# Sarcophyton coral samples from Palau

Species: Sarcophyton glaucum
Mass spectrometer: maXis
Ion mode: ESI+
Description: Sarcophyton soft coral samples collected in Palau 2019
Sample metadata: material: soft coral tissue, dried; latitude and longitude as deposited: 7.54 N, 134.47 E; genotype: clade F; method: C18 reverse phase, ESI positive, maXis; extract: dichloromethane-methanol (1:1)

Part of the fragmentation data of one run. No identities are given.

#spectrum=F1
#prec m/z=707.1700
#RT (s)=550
# m/z	rel. int. [%]
203.1585	2
223.0456	2
224.0439	2
225.0414	2
299.0479	4
301.0446	2
352.3089	3
355.0601	3
356.0661	3
357.0606	7
359.0195	2
360.0156	2
361.0172	3
371.0948	2
390.2895	2
397.1895	3
431.0802	4
437.1942	2
451.2679	3
454.2937	3
645.4560	2
646.5420	8
647.5464	4
704.4957	3
704.5756	10
705.4830	3
705.5884	7
707.1703	100
END

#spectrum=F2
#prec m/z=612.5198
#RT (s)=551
# m/z	rel. int. [%]
84.9939	11
95.0532	3
109.0700	3
111.0867	3
121.0747	2
177.1422	5
195.1543	4
196.1642	2
257.2324	6
282.2635	2
283.2705	2
295.1752	9
297.1924	24
298.1952	4
323.1868	2
325.2050	2
333.1937	5
339.1855	2
355.1786	7
357.1841	2
359.2216	2
609.3445	3
609.4230	4
609.6736	5
610.3472	4
610.4263	2
610.5030	17
612.5201	100
END

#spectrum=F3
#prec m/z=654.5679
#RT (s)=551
# m/z	rel. int. [%]
84.9942	11
85.9953	1
95.0546	1
109.0709	1
121.0752	2
137.1051	1
144.0785	3
219.1956	4
237.2035	3
239.2204	2
255.1423	2
257.2298	2
269.1649	2
283.1776	2
311.2127	1
339.1808	2
339.2448	13
340.2474	4
367.1801	4
368.1874	1
398.3173	2
500.4772	5
501.4830	2
518.4909	3
519.4838	2
651.4513	1
652.5510	2
654.5677	100
END

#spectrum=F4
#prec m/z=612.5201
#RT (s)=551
# m/z	rel. int. [%]
84.9946	16
97.0696	4
109.0701	3
123.0534	2
123.0899	2
144.0764	3
165.0654	3
177.0683	3
177.1435	7
195.1544	5
196.1574	3
239.2213	3
267.1465	2
295.1740	4
297.1921	22
298.1976	6
301.1667	2
333.1940	5
353.1600	3
355.1849	3
357.1895	3
565.5619	2
609.3442	3
609.4210	4
609.6721	3
610.4333	3
610.5068	12
612.5205	100
END

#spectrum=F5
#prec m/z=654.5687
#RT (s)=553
# m/z	rel. int. [%]
84.9940	20
85.0658	2
85.9978	3
109.0712	2
135.0892	2
144.0770	4
219.1925	3
237.2040	3
239.2219	2
241.1279	2
255.1472	2
257.2316	3
262.2394	4
280.2487	2
283.1751	2
311.2129	3
339.2426	19
340.2483	5
353.2062	2
367.1826	2
397.1916	2
398.3215	2
500.4835	5
518.4912	7
519.4935	2
534.5171	2
652.5541	2
654.5664	100
END

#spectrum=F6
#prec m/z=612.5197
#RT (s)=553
# m/z	rel. int. [%]
81.0339	2
84.9943	12
125.0675	3
144.0754	3
165.0692	2
177.1402	3
195.1544	7
239.2217	3
257.2333	4
282.2663	3
295.1394	2
295.1755	3
297.1934	23
298.1994	6
310.2989	2
313.2559	2
333.1908	2
339.1812	2
355.1797	6
357.1903	4
359.2177	3
609.3441	3
609.4273	4
609.6750	3
610.3395	3
610.4284	3
610.5056	6
612.5193	100
END

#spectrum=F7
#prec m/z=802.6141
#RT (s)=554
# m/z	rel. int. [%]
104.0758	17
132.0751	6
184.0523	25
185.0555	6
186.0576	3
800.6064	100
802.6145	15
END

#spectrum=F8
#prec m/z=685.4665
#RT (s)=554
# m/z	rel. int. [%]
84.9943	1
85.0304	1
137.0693	1
187.0916	1
213.1089	1
236.2202	1
250.2375	2
279.1576	1
297.1739	1
329.1985	1
343.1812	1
369.1951	18
370.1993	5
371.2026	1
387.2070	3
429.2183	9
430.2236	3
625.4444	6
626.4420	2
627.4530	1
682.6014	5
683.6021	2
685.4660	100
END

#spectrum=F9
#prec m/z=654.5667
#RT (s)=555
# m/z	rel. int. [%]
81.0350	2
83.0514	2
84.9945	15
95.0527	1
111.0866	2
123.0523	1
135.0930	2
144.0755	4
219.1889	1
237.0920	1
237.2055	2
239.2203	2
255.1439	2
257.2300	2
262.2416	2
269.1587	1
311.2101	2
339.2430	10
340.2511	2
341.1971	1
367.1776	1
398.3164	4
500.4798	4
501.4752	2
518.4913	8
652.4235	1
652.5463	1
654.5677	100
END

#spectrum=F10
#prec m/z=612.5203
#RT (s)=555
# m/z	rel. int. [%]
81.0358	2
84.9938	12
97.0695	2
123.0874	2
144.0759	5
171.0428	2
177.1423	8
178.1443	2
195.1548	4
196.1571	2
239.2206	4
257.2309	4
275.2425	2
295.1790	2
297.1942	23
298.1979	5
311.1906	2
333.1970	2
337.1713	5
355.1776	41
356.1823	8
356.2764	2
357.1889	2
609.3375	3
609.4248	3
610.4269	3
610.5070	7
612.5188	100
END

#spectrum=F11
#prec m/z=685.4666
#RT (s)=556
# m/z	rel. int. [%]
187.0908	1
213.1088	1
297.1708	1
329.2026	1
343.1827	1
369.1953	24
370.1991	5
371.2056	1
387.2061	2
388.2086	1
429.2180	11
430.2228	2
625.4442	6
626.4510	3
682.5993	5
683.6036	3
685.4666	100
END

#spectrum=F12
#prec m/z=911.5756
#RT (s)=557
# m/z	rel. int. [%]
104.0771	3
132.0726	1
184.0504	2
190.0526	1
207.9776	1
304.0779	1
313.2643	1
415.1701	1
445.2641	1
510.3913	1
518.3474	2
518.4855	1
536.3517	1
611.4314	1
655.3256	3
659.3627	7
660.3597	2
661.3695	1
685.4802	1
749.5172	2
750.5337	1
851.5530	2
853.5675	1
908.6913	1
908.7654	1
909.4229	1
909.7126	1
911.5757	100
END

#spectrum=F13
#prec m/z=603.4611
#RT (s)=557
# m/z	rel. int. [%]
147.0546	20
159.0930	30
161.0713	20
167.0600	22
169.0767	43
171.0933	44
173.0744	22
195.0970	38
197.0755	67
199.0919	24
203.0881	19
213.1071	60
223.0953	23
229.1079	21
237.1471	46
251.1655	19
253.1437	25
255.1624	23
261.1481	18
279.1605	100
297.1753	80
298.1798	22
311.1906	30
327.2220	25
329.1989	96
493.2757	24
600.4582	25
601.4410	57
END

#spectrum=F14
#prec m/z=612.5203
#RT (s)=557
# m/z	rel. int. [%]
84.9941	12
177.1419	5
195.1548	4
297.1924	16
311.1889	6
337.1678	9
355.1790	100
356.1823	26
357.1872	3
593.4191	4
610.4984	4
612.5199	61
END

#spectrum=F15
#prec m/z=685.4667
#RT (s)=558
# m/z	rel. int. [%]
85.0312	1
127.0477	1
137.0695	1
187.0907	1
213.1105	1
297.1729	1
329.2012	1
343.1762	1
350.2991	1
369.1955	19
370.1998	5
371.1988	1
387.2074	2
388.2083	1
429.2186	10
430.2227	2
625.4449	7
626.4515	2
627.4487	1
682.5975	5
683.6022	3
685.4662	100
END

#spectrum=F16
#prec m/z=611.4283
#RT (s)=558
# m/z	rel. int. [%]
84.9942	11
177.1423	5
195.1548	5
239.2216	3
257.2321	3
297.1934	16
311.1877	7
337.1664	10
355.1786	99
356.1817	26
357.1907	4
593.4187	5
608.6733	4
609.3354	3
611.4271	100
END

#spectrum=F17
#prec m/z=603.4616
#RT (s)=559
# m/z	rel. int. [%]
145.0751	35
157.0796	27
171.0937	49
179.0473	35
191.0864	26
195.0919	29
197.0749	100
198.0808	27
199.0942	25
207.0468	57
211.0943	32
213.1084	78
214.1141	34
225.0572	100
245.1385	32
253.1425	29
279.1597	85
297.1736	66
298.1758	29
311.1883	31
329.2003	62
330.2056	31
433.2497	43
493.2758	72
545.3843	58
546.3831	31
601.4424	66
601.4683	67
END

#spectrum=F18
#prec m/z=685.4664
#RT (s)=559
# m/z	rel. int. [%]
84.9939	3
101.0386	1
108.0180	1
137.0307	1
144.0759	1
213.1086	1
279.1627	1
297.1713	1
308.1339	2
339.2416	3
350.2977	3
369.1950	17
370.1961	4
387.2055	2
398.3211	1
429.2192	18
430.2223	5
542.4838	3
625.4388	6
626.4478	3
627.4698	1
628.4601	3
682.4998	2
682.5994	18
683.3788	1
683.4810	3
683.5991	7
685.4656	100
END

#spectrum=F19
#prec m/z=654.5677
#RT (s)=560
# m/z	rel. int. [%]
84.9946	12
99.0117	2
105.0398	2
109.0708	2
123.0902	2
135.0878	2
137.0328	3
144.0781	2
163.1266	2
237.2049	4
239.2200	4
245.1004	2
262.2383	2
276.2581	2
311.2093	3
339.1844	2
339.2445	11
340.2492	3
367.1785	2
398.3240	2
500.4805	5
514.5013	3
515.5003	2
518.4898	6
532.5005	2
651.4631	2
652.5320	2
654.5682	100
END

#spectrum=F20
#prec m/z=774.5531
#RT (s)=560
# m/z	rel. int. [%]
184.0522	35
185.0558	3
346.2631	2
612.4964	2
772.6237	3
774.5530	100
END

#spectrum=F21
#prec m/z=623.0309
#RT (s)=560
# m/z	rel. int. [%]
290.9146	4
331.9429	9
351.9506	6
355.1789	6
393.9634	17
413.9704	12
415.9648	12
455.9817	10
457.9781	6
475.9877	18
477.9849	28
478.9904	4
540.0040	80
541.0074	8
558.0157	30
623.0325	100
END

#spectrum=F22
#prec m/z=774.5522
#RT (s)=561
# m/z	rel. int. [%]
184.0524	21
185.0549	1
346.2629	1
612.4930	2
613.4986	1
772.6248	2
774.5524	100
END

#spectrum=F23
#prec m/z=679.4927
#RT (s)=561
# m/z	rel. int. [%]
84.9938	5
119.0571	2
120.9366	1
123.0883	2
137.0336	2
144.0748	2
147.0905	1
149.1075	2
163.0897	1
217.1044	1
280.1365	1
339.2395	2
449.2611	7
450.2591	2
451.2763	33
452.2799	9
542.4857	5
543.4288	1
572.5007	1
577.4263	1
586.5336	2
617.4653	2
640.4750	2
676.5171	3
676.5587	3
677.3967	1
677.4730	35
679.4924	100
END

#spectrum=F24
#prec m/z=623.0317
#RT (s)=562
# m/z	rel. int. [%]
165.1409	5
269.9205	5
287.9353	7
289.9340	7
329.9490	6
331.9428	10
351.9532	8
369.1948	13
393.9646	14
413.9710	12
415.9676	10
455.9817	18
475.9878	15
477.9864	33
540.0039	92
541.0078	9
558.0148	32
559.0174	4
623.0318	100
END

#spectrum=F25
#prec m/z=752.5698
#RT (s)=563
# m/z	rel. int. [%]
81.0352	22
95.0531	18
109.0711	14
123.0884	15
147.0923	10
179.1575	26
184.0532	21
231.1936	15
245.2106	13
257.2109	94
258.2144	18
263.2209	12
274.2396	53
275.2236	36
280.2495	100
281.2532	19
292.2520	14
376.3123	27
377.3177	11
394.3241	20
449.2592	11
536.4779	23
554.4913	75
555.4955	31
572.5033	47
573.5065	16
613.5516	11
750.5489	11
END

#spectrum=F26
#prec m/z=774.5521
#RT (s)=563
# m/z	rel. int. [%]
184.0525	100
185.0554	6
346.2655	3
772.6237	7
774.5522	80
END

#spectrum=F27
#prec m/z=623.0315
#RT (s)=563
# m/z	rel. int. [%]
207.1552	4
269.9211	4
289.9300	5
329.9471	5
331.9422	7
339.1836	5
351.9512	5
369.1968	9
393.9637	16
413.9711	9
415.9650	8
455.9825	14
475.9899	16
477.9850	33
478.9770	4
540.0047	74
541.0082	9
558.0154	23
559.0145	4
623.0334	100
END

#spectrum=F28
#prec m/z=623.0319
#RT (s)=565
# m/z	rel. int. [%]
287.9346	4
289.9311	5
331.9442	12
339.1835	4
351.9503	7
369.1955	8
393.9622	16
413.9717	14
415.9671	10
455.9827	21
457.9805	6
475.9906	17
477.9861	26
478.9862	5
540.0055	94
541.0081	9
558.0162	23
559.0192	5
623.0316	100
END

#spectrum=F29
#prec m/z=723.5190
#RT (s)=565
# m/z	rel. int. [%]
83.0521	2
104.0753	2
141.0277	3
184.0516	45
185.0537	5
367.1805	4
369.1829	2
389.1754	2
419.2490	2
437.2033	2
447.2417	2
465.2607	10
466.2606	2
467.2723	11
468.2753	6
469.3056	5
470.2847	2
493.2728	3
497.3905	2
569.4477	2
570.4528	4
571.4534	2
571.4843	2
685.4382	4
720.4861	5
720.5824	4
721.5037	20
723.5195	100
END

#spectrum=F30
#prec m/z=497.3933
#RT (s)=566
# m/z	rel. int. [%]
121.0705	1
123.0129	1
169.0611	1
181.0301	1
235.1160	1
253.0273	1
263.1095	1
295.1385	1
309.0953	1
351.1674	1
365.1599	2
366.1601	1
371.2417	1
495.2196	1
495.2860	1
497.3924	100
END

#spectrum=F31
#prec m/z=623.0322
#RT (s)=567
# m/z	rel. int. [%]
125.9641	4
289.9303	7
290.9136	4
329.9453	4
331.9438	9
333.9373	5
351.9516	7
369.1981	6
393.9626	17
413.9730	9
415.9646	9
455.9832	17
457.9780	7
475.9876	17
477.9864	33
478.9846	4
540.0035	85
541.0045	6
558.0165	22
623.0325	100
END

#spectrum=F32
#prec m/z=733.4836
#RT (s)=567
# m/z	rel. int. [%]
109.0709	3
147.0941	5
182.0398	3
184.0524	34
321.1734	3
321.3055	13
322.3084	5
325.2617	8
339.1842	87
340.1867	18
361.2640	12
383.3632	4
417.2698	6
418.2739	4
449.2594	3
467.2726	8
730.6111	5
731.5031	3
731.5762	8
733.4834	100
END

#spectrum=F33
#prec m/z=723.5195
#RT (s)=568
# m/z	rel. int. [%]
184.0516	80
185.0532	3
197.0613	3
223.0748	4
237.0896	2
311.2462	4
320.1401	4
419.2487	4
423.1893	3
465.2588	20
465.3562	2
466.2622	10
467.2725	13
468.2711	5
557.3985	2
570.4600	7
571.4759	4
685.4421	6
720.4076	3
720.4918	6
720.5331	6
721.3495	4
721.5056	34
721.5943	7
723.5186	100
END

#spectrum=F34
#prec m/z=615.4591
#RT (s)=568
# m/z	rel. int. [%]
84.9946	17
97.0683	4
109.0695	3
121.0712	4
123.0540	3
135.0891	4
177.1434	8
195.1542	8
239.2195	4
257.2320	5
297.1943	29
298.2025	5
299.0462	3
299.1850	25
300.1925	4
357.1960	3
359.2101	95
360.2142	25
361.2231	11
555.4361	6
557.4454	3
612.4305	8
612.5192	100
613.3495	4
613.4477	21
613.5244	48
615.4606	92
END

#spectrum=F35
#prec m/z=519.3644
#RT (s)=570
# m/z	rel. int. [%]
149.0940	3
177.1082	3
179.0831	4
181.0617	3
237.1302	10
261.1712	3
264.2574	3
280.2491	4
291.1435	3
309.0925	4
365.1537	4
381.1595	3
407.2350	23
500.4799	4
516.3503	3
516.4432	3
517.3021	4
517.3835	100
519.3618	77
END

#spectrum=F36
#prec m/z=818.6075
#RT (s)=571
# m/z	rel. int. [%]
86.0621	7
104.0756	3
146.9565	30
184.0519	70
185.0546	4
613.5552	13
614.5592	5
635.5389	33
636.5425	14
637.5460	3
759.5338	100
760.5360	52
761.5402	17
762.5441	4
763.5181	7
764.5148	4
798.5994	8
799.6067	6
815.6309	4
816.6102	16
818.6071	79
END

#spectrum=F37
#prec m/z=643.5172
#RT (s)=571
# m/z	rel. int. [%]
95.0541	3
97.0694	6
119.0564	4
133.0745	3
245.2113	4
256.2493	4
262.2383	64
263.2419	11
264.2535	21
265.2551	3
280.2505	27
281.2543	5
334.3016	4
355.2139	8
357.1927	4
385.1935	3
500.4794	91
501.4824	37
502.4919	32
503.4989	6
518.4901	100
519.4938	40
520.5049	35
521.5104	8
583.4434	4
640.4440	13
640.9417	7
641.4514	9
END

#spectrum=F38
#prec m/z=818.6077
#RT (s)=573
# m/z	rel. int. [%]
86.0625	11
146.9566	29
184.0521	75
185.0572	5
613.5563	16
614.5558	10
635.5353	30
636.5414	15
637.5367	4
759.5336	100
760.5345	57
761.5397	15
763.5156	9
764.5142	3
798.6020	7
799.6052	5
815.6080	5
816.6080	13
818.6078	83
END

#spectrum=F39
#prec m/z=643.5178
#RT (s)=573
# m/z	rel. int. [%]
97.0703	4
105.0385	4
109.0697	6
126.0033	6
133.0742	4
147.0908	4
256.2496	6
262.2384	56
263.2416	11
264.2533	19
265.2547	5
280.2506	34
281.2527	6
334.2994	4
339.1828	11
341.1992	5
355.1837	7
500.4801	100
501.4828	40
502.4941	30
503.4973	8
518.4918	98
519.4936	41
520.5063	42
521.5090	8
625.5079	5
640.4573	7
641.4629	8
END

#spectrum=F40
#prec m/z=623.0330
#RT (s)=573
# m/z	rel. int. [%]
331.9409	7
351.9502	5
369.1940	8
393.9632	10
395.9585	4
413.9735	9
415.9669	11
455.9857	14
457.9761	5
475.9893	22
477.9854	28
478.9800	4
540.0040	76
541.0063	7
558.0143	28
623.0330	100
END

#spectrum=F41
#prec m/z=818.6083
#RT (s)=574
# m/z	rel. int. [%]
86.0630	8
132.0771	3
146.9568	29
184.0523	60
185.0557	4
613.5577	12
614.5556	6
635.5372	33
636.5406	18
747.5061	9
748.5076	6
759.5336	100
760.5381	58
761.5403	14
763.5146	8
798.6008	6
799.5952	5
815.6119	5
816.6104	15
818.6074	73
END

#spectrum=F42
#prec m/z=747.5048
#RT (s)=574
# m/z	rel. int. [%]
124.9723	3
184.0524	100
185.0550	4
491.2580	5
497.3029	13
744.5916	4
745.5915	3
747.5050	70
END

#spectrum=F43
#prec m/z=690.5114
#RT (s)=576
# m/z	rel. int. [%]
152.0421	2
169.9738	1
275.1841	3
374.2946	18
375.2979	6
376.3089	1
438.2958	36
439.2987	10
440.2950	3
451.2792	1
469.4013	1
555.4741	2
626.5144	30
627.5150	13
628.5197	2
687.4830	5
687.5444	1
688.4836	2
690.5114	100
END

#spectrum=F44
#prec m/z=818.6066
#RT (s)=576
# m/z	rel. int. [%]
86.0621	5
146.9561	30
184.0519	45
613.5516	13
614.5577	7
635.5377	33
636.5399	16
637.5427	4
759.5338	100
760.5380	54
761.5401	11
763.5156	7
764.5137	3
798.6057	5
815.6256	5
816.6057	13
818.6057	75
END

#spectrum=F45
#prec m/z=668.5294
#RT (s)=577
# m/z	rel. int. [%]
108.0172	30
129.9766	5
137.0324	11
147.9881	39
261.0944	13
262.0989	4
262.2386	5
297.1949	5
334.2982	5
352.3122	100
353.3166	14
367.1790	5
398.3090	5
411.2836	8
416.3131	24
417.3194	9
540.4736	15
541.4769	13
542.4841	16
558.4818	23
559.4858	6
560.4984	10
561.5074	6
665.4333	6
665.4993	20
666.5025	13
666.5562	10
668.5226	8
END

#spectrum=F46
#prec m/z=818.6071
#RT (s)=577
# m/z	rel. int. [%]
86.0624	6
146.9563	31
184.0517	58
613.5568	21
614.5585	10
635.5359	39
636.5403	18
637.5479	6
759.5328	100
760.5364	58
761.5419	13
763.5207	10
764.5239	3
798.5941	6
815.6322	4
816.6036	16
818.6063	88
END

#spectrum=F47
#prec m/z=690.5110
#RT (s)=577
# m/z	rel. int. [%]
137.0304	3
169.9760	3
189.0691	4
190.8819	3
325.2633	4
335.1368	3
355.1756	3
374.2941	19
375.3012	3
376.3087	4
385.2345	4
405.2203	3
438.2960	33
439.3048	7
449.2710	12
451.2766	33
452.2786	11
473.4412	3
494.4879	3
619.4359	3
626.5128	28
627.5143	12
628.5278	4
687.3729	3
687.4823	21
688.3915	3
688.4888	17
690.5102	100
END

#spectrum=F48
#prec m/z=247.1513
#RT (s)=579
# m/z	rel. int. [%]
83.0245	5
107.0287	5
124.0587	100
125.0606	5
135.9446	3
148.0621	27
163.0719	3
165.0923	13
END

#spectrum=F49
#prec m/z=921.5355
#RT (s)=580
# m/z	rel. int. [%]
104.0753	4
305.9674	28
306.9718	7
565.2029	4
583.2139	6
593.1941	6
616.2973	4
625.2219	100
626.2266	45
627.2222	34
628.2203	12
642.2252	9
643.2298	36
644.2290	13
645.2286	10
646.2408	5
903.5168	9
904.5247	7
905.5281	5
918.5367	17
919.5430	14
919.6591	4
921.5408	13
END

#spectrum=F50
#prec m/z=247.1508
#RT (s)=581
# m/z	rel. int. [%]
83.0267	5
107.0308	14
124.0193	4
124.0588	100
125.0622	6
134.0712	4
148.0616	38
165.0893	19
189.0896	4
END

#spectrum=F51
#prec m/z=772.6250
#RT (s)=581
# m/z	rel. int. [%]
184.0523	100
185.0546	8
355.0593	6
772.6227	9
END
